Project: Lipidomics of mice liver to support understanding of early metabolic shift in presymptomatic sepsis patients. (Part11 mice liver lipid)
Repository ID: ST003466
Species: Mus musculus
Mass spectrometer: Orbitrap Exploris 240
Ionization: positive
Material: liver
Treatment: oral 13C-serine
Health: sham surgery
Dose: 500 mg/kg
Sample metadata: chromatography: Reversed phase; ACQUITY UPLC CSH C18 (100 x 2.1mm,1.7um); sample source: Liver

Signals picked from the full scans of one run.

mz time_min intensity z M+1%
674.585 14.66 6.6e5 1 51
695.702 14.66 2.8e5 1 64
1058.275 14.66 2.4e5 - -
1470.428 14.67 1.1e6 1 125
1484.434 14.67 7.7e5 1 122
1463.329 14.67 3.9e5 1 128
1483.428 14.67 3.5e5 - -
1444.639 14.67 2.9e5 - -
1443.165 14.67 2.4e5 1 122
1444.211 14.67 2.3e5 - -
1469.424 14.67 2.1e5 - -
1446.637 14.67 1.7e5 - -
1444.592 14.67 1.5e5 - -
1416.277 14.69 2.0e5 1 135
1420.275 14.69 1.9e5 1 54
512.416 14.70 2.7e5 1 26
1144.347 14.74 1.4e6 1 109
966.264 14.74 2.2e5 1 96
1419.277 14.74 2.1e5 - -
1295.368 14.74 1.7e5 - -
1359.312 14.74 1.6e5 1 70
1009.364 14.75 5.2e5 1 80
1008.363 14.75 4.9e5 - -
605.548 14.75 1.8e5 - -
684.650 14.76 8.7e5 1 44
341.305 14.76 3.9e5 1 28
698.666 14.76 3.4e5 1 54
705.518 14.76 2.2e5 1 45
625.577 14.76 1.9e5 1 62
732.543 14.76 1.7e5 1 73
607.566 14.78 1.1e6 1 44
670.635 14.78 6.8e5 1 48
715.546 14.78 4.6e5 1 49
846.293 14.78 2.1e5 1 77
1368.184 14.83 2.3e5 1 124
1318.455 14.84 9.9e5 1 121
1208.292 14.84 6.2e5 - -
1304.421 14.84 4.3e5 1 92
1291.419 14.84 3.4e5 1 76
802.389 14.84 3.2e5 1 46
1303.420 14.84 2.8e5 - -
1210.291 14.84 2.6e5 - -
1326.321 14.84 2.6e5 - -
1290.416 14.84 2.6e5 - -
908.791 14.84 2.2e5 1 59
798.640 14.84 2.0e5 1 65
913.747 14.84 1.7e5 1 71
683.595 14.85 2.9e5 - -
1283.324 14.85 1.6e5 1 99
269.226 14.86 1.1e6 - -
1458.231 14.86 4.1e5 1 122
538.475 14.86 2.2e5 - -
676.661 14.86 1.4e5 1 43
980.278 14.89 8.9e5 1 93
657.580 14.89 4.5e5 1 43
1278.331 14.89 2.4e5 1 119
635.598 14.89 1.8e5 1 42
673.554 14.89 1.7e5 1 43
689.570 14.89 1.4e5 - -
688.600 14.90 8.4e5 1 50
684.614 14.90 3.4e5 1 51
709.719 14.90 3.3e5 1 61
964.338 14.92 2.5e5 1 87
760.644 14.93 1.4e5 - -
1309.217 14.94 9.5e5 1 122
732.617 14.94 9.3e5 1 44
1308.216 14.94 7.1e5 - -
753.545 14.94 4.0e5 1 53
760.674 14.94 3.4e5 - -
757.649 14.94 3.2e5 - -
789.682 14.94 3.0e5 - -
800.716 14.95 5.1e5 1 54
786.701 14.95 4.9e5 1 55
1364.278 14.95 3.1e5 1 106
1148.325 14.96 2.1e5 1 71
818.614 14.97 1.2e6 - -
1399.267 14.97 3.1e5 - -
816.602 14.97 2.4e5 - -
1146.327 14.97 1.8e5 1 72
1219.366 14.98 9.4e5 1 100
1218.366 14.98 7.6e5 - -
1402.264 14.98 2.1e5 - -
1464.990 14.99 2.3e5 1 81
1444.402 14.99 1.9e5 - -
1083.383 15.04 5.1e5 1 76
1082.383 15.04 4.6e5 - -
1400.266 15.05 3.7e5 1 103
954.262 15.05 1.6e5 - -
805.237 15.06 2.5e5 - -
839.622 15.06 1.9e5 - -
940.777 15.06 1.9e5 1 90
746.557 15.06 1.8e5 - -
733.546 15.06 1.8e5 - -
788.477 15.06 1.7e5 - -
740.220 15.06 1.5e5 - -
1403.263 15.06 1.5e5 - -
751.557 15.06 1.5e5 - -
645.492 15.06 1.4e5 - -
839.670 15.07 1.0e6 - -
1392.473 15.07 9.5e5 1 106
838.669 15.07 9.2e5 - -
826.670 15.07 4.1e5 1 50
882.731 15.07 2.8e5 1 77
570.458 15.07 2.8e5 - -
1398.267 15.07 2.6e5 - -
424.897 15.07 2.2e5 - -
694.521 15.07 2.1e5 - -
584.473 15.07 2.0e5 - -
1364.434 15.07 1.9e5 1 111
704.516 15.07 1.8e5 - -
810.602 15.07 1.8e5 - -
745.547 15.07 1.7e5 - -
1378.444 15.07 1.7e5 1 129
549.416 15.07 1.5e5 - -
203.086 15.08 3.6e5 - -
920.310 15.08 2.3e5 1 69
572.437 15.08 2.1e5 - -
713.551 15.08 1.7e5 - -
636.478 15.08 1.5e5 - -
885.597 15.08 1.5e5 - -
853.681 15.10 4.9e5 - -
600.468 15.10 2.0e5 - -
798.594 15.10 1.8e5 - -
533.280 15.10 1.7e5 - -
896.750 15.10 1.6e5 - -
781.581 15.11 2.1e5 2 73
789.572 15.11 1.7e5 - -
811.602 15.11 1.4e5 - -
1352.350 15.12 1.4e5 1 134
552.490 15.13 8.0e5 1 49
664.660 15.13 2.7e5 1 60
1249.250 15.13 2.5e5 1 102
875.651 15.13 2.4e5 1 67
686.644 15.13 2.1e5 1 58
737.750 15.13 1.4e5 - -
926.759 15.14 2.7e5 1 58
1414.975 15.14 2.5e5 1 92
213.164 15.14 1.7e5 - -
1491.013 15.16 3.0e5 1 93
1445.945 15.17 7.2e5 1 95
1055.298 15.17 6.7e5 1 88
1054.297 15.17 6.2e5 - -
1423.963 15.18 4.2e5 1 91
757.649 15.20 6.5e5 - -
788.678 15.21 6.4e5 - -
1293.385 15.21 6.3e5 1 96
992.882 15.21 2.7e5 1 62
760.646 15.21 2.5e5 1 59
1038.356 15.21 2.1e5 1 81
964.852 15.21 1.7e5 1 83
1494.442 15.21 1.6e5 - -
569.419 15.21 1.6e5 1 48
696.686 15.21 1.6e5 - -
394.317 15.21 1.5e5 - -
743.633 15.21 1.5e5 - -
1493.935 15.22 7.4e5 1 76
599.503 15.22 7.2e5 1 44
1292.384 15.22 4.8e5 - -
936.822 15.22 4.2e5 1 85
670.634 15.22 3.8e5 1 53
1487.930 15.22 3.7e5 1 103
675.592 15.22 3.1e5 - -
685.615 15.22 2.9e5 - -
331.248 15.22 2.6e5 - -
710.394 15.22 2.2e5 1 53
740.674 15.22 2.2e5 1 53
236.168 15.22 1.8e5 - -
473.377 15.22 1.7e5 - -
911.661 15.22 1.5e5 - -
459.362 15.22 1.5e5 - -
821.702 15.22 1.5e5 - -
274.274 15.23 2.0e5 - -
720.539 15.23 1.9e5 1 56
637.613 15.23 1.6e5 1 55
691.564 15.23 1.5e5 - -
659.595 15.25 1.7e5 - -
906.849 15.25 1.6e5 1 59
826.670 15.25 1.5e5 1 61
841.748 15.26 4.4e5 2 117
841.247 15.26 2.4e5 - -
966.755 15.27 2.9e5 1 67
971.709 15.27 1.9e5 1 75
1493.022 15.28 7.7e5 1 78
1466.492 15.28 5.1e5 1 137
1452.460 15.28 2.2e5 1 117
708.628 15.28 1.9e5 1 55
987.682 15.28 1.5e5 1 79
1156.402 15.29 3.1e5 1 107
1497.974 15.29 1.7e5 1 80
916.741 15.32 1.8e5 1 75
717.601 15.32 1.7e5 1 48
768.708 15.32 1.6e5 1 45
712.645 15.33 2.6e5 1 54
1013.699 15.39 9.1e5 1 74
926.760 15.39 2.2e5 1 73
992.771 15.40 1.4e6 1 77
997.726 15.40 8.0e5 1 76
1034.819 15.40 3.9e5 1 86
1048.834 15.40 3.5e5 1 81
870.696 15.40 2.5e5 1 56
